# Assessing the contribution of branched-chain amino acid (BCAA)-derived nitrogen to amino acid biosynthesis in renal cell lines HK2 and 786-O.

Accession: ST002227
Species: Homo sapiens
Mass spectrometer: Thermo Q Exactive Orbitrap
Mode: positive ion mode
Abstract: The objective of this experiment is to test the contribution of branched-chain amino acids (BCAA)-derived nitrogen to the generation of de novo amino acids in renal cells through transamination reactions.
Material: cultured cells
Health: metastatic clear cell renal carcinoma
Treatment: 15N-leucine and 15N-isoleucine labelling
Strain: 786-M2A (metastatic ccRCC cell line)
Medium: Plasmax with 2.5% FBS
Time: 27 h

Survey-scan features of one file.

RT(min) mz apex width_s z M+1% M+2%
11.68 187.079 8.5e4 11 - - -
11.70 144.993 9.5e4 11 - - -
11.70 262.150 8.6e4 9 - - -
11.72 184.099 1.6e5 9 - - -
11.75 212.126 2.0e5 24 - - -
11.75 349.066 1.2e5 66 - - -
11.77 112.112 2.4e5 65 - - -
11.77 274.091 1.8e5 10 - - -
11.77 425.043 9.2e4 28 - - -
11.79 129.138 6.1e5 61 - - -
11.79 324.058 4.3e5 12 - - -
11.79 615.152 3.2e5 10 1 26 -
11.79 292.102 1.6e5 11 - - -
11.81 86.096 3.3e5 23 - - -
11.81 234.917 3.0e5 15 - - -
11.81 203.955 1.1e5 17 - - -
11.81 141.050 9.3e4 66 - - -
11.83 202.921 3.6e5 22 - - -
11.83 116.107 1.6e5 154 - - -
11.83 374.856 1.1e5 10 - - -
11.85 268.892 2.1e5 17 - - -
11.85 308.885 1.2e5 17 - - -
11.85 162.928 1.2e5 17 - - -
11.87 162.112 3.0e5 8 - - -
11.87 274.909 2.0e5 17 - - -
11.87 168.945 1.9e5 18 - - -
11.87 158.165 1.4e5 45 - - -
11.87 215.125 1.2e5 22 - - -
11.87 242.913 8.6e4 13 - - -
11.89 309.202 5.6e5 24 - - -
11.89 88.050 1.1e5 22 - - -
11.89 92.070 1.1e5 56 - - -
11.89 159.149 1.0e5 66 - - -
11.89 136.949 9.7e4 18 - - -
11.89 182.084 9.5e4 11 - - -
11.89 254.174 8.7e4 59 - - -
11.89 144.927 8.5e4 11 - - -
11.92 137.983 1.3e5 26 - - -
11.94 232.140 4.9e5 11 - - -
11.94 335.072 4.0e5 11 - - -
11.94 350.986 1.7e5 45 - - -
11.94 105.104 1.6e5 13 - - -
11.96 141.113 9.5e5 5 - - -
11.96 178.992 3.3e5 9 - - -
11.96 147.162 2.8e5 53 - - -
11.96 104.118 2.7e5 13 - - -
11.96 200.974 2.7e5 7 - - -
11.96 104.119 1.8e5 13 - - -
11.96 316.187 1.7e5 23 - - -
11.96 240.966 1.5e5 5 - - -
11.96 340.913 8.8e4 5 - - -
11.96 104.113 8.5e4 7 - - -
11.98 203.223 2.2e5 46 - - -
11.98 104.097 1.8e5 13 - - -
11.98 160.180 1.7e5 37 - - -
11.98 237.169 1.2e5 54 - - -
11.98 89.107 9.4e4 14 - - -
12.00 261.120 1.2e6 31 1 15 -
12.00 122.081 2.2e5 75 - - -
12.00 212.127 1.3e5 12 - - -
12.00 302.146 1.2e5 14 - - -
12.00 277.094 1.1e5 5 - - -
12.00 330.072 9.1e4 14 - - -
12.03 279.685 5.2e5 13 2 39 -
12.03 164.930 2.8e5 6 - - -
12.03 290.145 2.0e5 5 - - -
12.03 139.050 1.6e5 120 - - -
12.03 128.107 1.3e5 168 - - -
12.05 263.123 5.9e5 5 - - -
12.05 132.115 2.2e5 14 - - -
12.05 342.201 1.6e5 6 - - -
12.07 130.050 9.0e5 35 - - -
12.07 309.087 8.8e5 40 - - -
12.07 147.076 4.7e5 38 - - -
12.07 142.026 3.9e5 15 - - -
12.07 227.102 1.4e5 114 - - -
12.07 639.122 1.2e5 5 - - -
12.07 450.017 1.2e5 35 - - -
12.07 500.815 1.2e5 10 - - -
12.07 191.127 1.1e5 71 - - -
12.07 206.102 9.5e4 102 - - -
12.07 164.008 9.2e4 10 - - -
12.09 149.057 6.2e5 30 - - -
12.09 380.857 2.3e5 65 - - -
12.11 171.076 1.5e5 14 - - -
12.11 131.047 1.3e5 23 - - -
12.11 392.286 1.2e5 115 - - -
12.11 184.065 1.2e5 15 - - -
12.13 141.113 9.7e5 304 - - -
12.13 276.195 9.5e5 383 - - -
12.13 156.138 3.7e5 398 - - -
12.13 316.283 3.5e5 105 - - -
12.13 289.256 2.7e5 110 - - -
12.13 137.058 2.7e5 24 - - -
12.13 115.094 2.4e5 159 - - -
12.13 223.074 2.4e5 14 - - -
12.13 180.101 1.1e5 59 - - -
12.13 247.047 9.9e4 43 - - -
12.13 111.044 9.1e4 130 - - -
12.15 218.983 8.4e5 60 - - -
